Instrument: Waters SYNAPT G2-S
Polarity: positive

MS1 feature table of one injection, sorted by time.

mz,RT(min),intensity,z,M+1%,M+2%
551.6302,7.46,3.0e2,-,-,-
199.1800,7.46,3.0e2,-,-,-
483.2183,7.46,3.0e2,-,-,-
240.1093,7.52,1.0e3,-,-,-
118.3478,7.52,7.5e2,-,-,-
118.3197,7.52,7.1e2,-,-,-
273.1678,7.52,6.4e2,-,-,-
780.1498,7.52,4.2e2,-,-,-
140.0023,7.52,3.8e2,-,-,-
331.2097,7.52,3.8e2,-,-,-
807.5795,7.52,3.2e2,-,-,-
118.1203,7.52,2.1e2,-,-,-
116.9681,7.60,1.2e3,-,-,-
238.0935,7.60,8.9e2,-,-,-
222.1697,7.60,6.6e2,-,-,-
612.1728,7.60,6.2e2,-,-,-
283.1731,7.60,4.4e2,-,-,-
415.2520,7.60,3.2e2,-,-,-
761.2224,7.66,1.7e3,-,-,-
332.9556,7.66,1.5e3,-,-,-
804.2403,7.66,3.6e2,-,-,-
285.3355,7.66,3.3e2,-,-,-
790.0424,7.74,1.2e3,-,-,-
361.3626,7.74,9.5e2,-,-,-
220.0830,7.74,8.5e2,-,-,-
433.2471,7.74,8.5e2,-,-,-
486.4997,7.74,7.4e2,-,-,-
725.2307,7.74,6.4e2,-,-,-
133.0863,7.74,6.0e2,-,-,-
284.1045,7.74,5.7e2,-,-,-
613.1798,7.74,4.0e2,-,-,-
176.1287,7.74,3.7e2,-,-,-
155.0819,7.74,3.7e2,-,-,-
195.1869,7.74,3.6e2,-,-,-
306.3060,7.74,3.4e2,-,-,-
209.1729,7.80,1.2e3,-,-,-
326.9440,7.80,1.0e3,-,-,-
253.1540,7.80,9.7e2,-,-,-
354.2367,7.80,9.4e2,-,-,-
217.1035,7.80,8.5e2,-,-,-
377.0504,7.80,7.1e2,-,-,-
180.1024,7.80,6.6e2,-,-,-
688.1893,7.80,5.1e2,-,-,-
829.0016,7.80,4.2e2,-,-,-
250.1799,7.80,3.6e2,-,-,-
751.2250,7.80,3.0e2,-,-,-
342.2390,7.85,1.4e3,-,-,-
184.0903,7.85,1.2e3,-,-,-
109.0760,7.85,9.4e2,-,-,-
322.2107,7.85,8.8e2,-,-,-
181.1696,7.85,8.7e2,-,-,-
203.9302,7.85,7.2e2,-,-,-
326.9489,7.85,6.3e2,-,-,-
226.1438,7.85,5.9e2,-,-,-
273.1647,7.85,5.8e2,-,-,-
101.0088,7.85,3.7e2,-,-,-
476.3074,7.85,3.0e2,-,-,-
348.9300,7.93,1.7e3,-,-,-
124.0879,7.93,1.6e3,-,-,-
283.1213,7.93,1.6e3,-,-,-
451.9587,7.93,1.5e3,-,-,-
435.9882,7.93,1.4e3,-,-,-
308.1859,7.93,9.5e2,-,-,-
195.1225,7.93,3.2e2,-,-,-
207.0306,7.93,3.2e2,-,-,-
305.1561,7.93,3.1e2,-,-,-
354.2826,7.93,2.9e2,-,-,-
833.0083,7.99,1.6e3,-,-,-
120.0447,7.99,1.5e3,-,-,-
435.9831,7.99,1.4e3,-,-,-
166.0982,7.99,1.3e3,-,-,-
170.0927,7.99,1.2e3,-,-,-
561.0000,7.99,1.2e3,-,-,-
233.0629,7.99,1.2e3,-,-,-
473.9331,7.99,9.6e2,-,-,-
194.0924,7.99,7.1e2,-,-,-
751.2298,7.99,6.9e2,-,-,-
576.9759,7.99,6.7e2,-,-,-
721.5053,7.99,6.1e2,-,-,-
420.0120,7.99,5.6e2,-,-,-
457.9618,7.99,5.3e2,-,-,-
763.2121,7.99,5.3e2,-,-,-
835.0048,7.99,4.5e2,-,-,-
169.9858,8.07,1.5e3,-,-,-
848.9783,8.07,1.4e3,-,-,-
827.0007,8.07,1.3e3,1,38,-
310.9728,8.07,1.3e3,-,-,-
227.1389,8.07,1.2e3,-,-,-
781.0656,8.07,1.0e3,-,-,-
782.5683,8.07,1.0e3,-,-,-
737.5351,8.07,9.9e2,-,-,-
149.0237,8.07,9.3e2,-,-,-
675.0242,8.07,9.0e2,-,-,-
797.0518,8.07,9.0e2,-,-,-
701.9861,8.07,8.4e2,-,-,-
808.0223,8.07,6.8e2,2,66,-
290.9796,8.07,6.7e2,-,-,-
694.0013,8.07,6.6e2,-,-,-
326.9385,8.07,6.6e2,-,-,-
819.0166,8.07,6.4e2,-,-,-
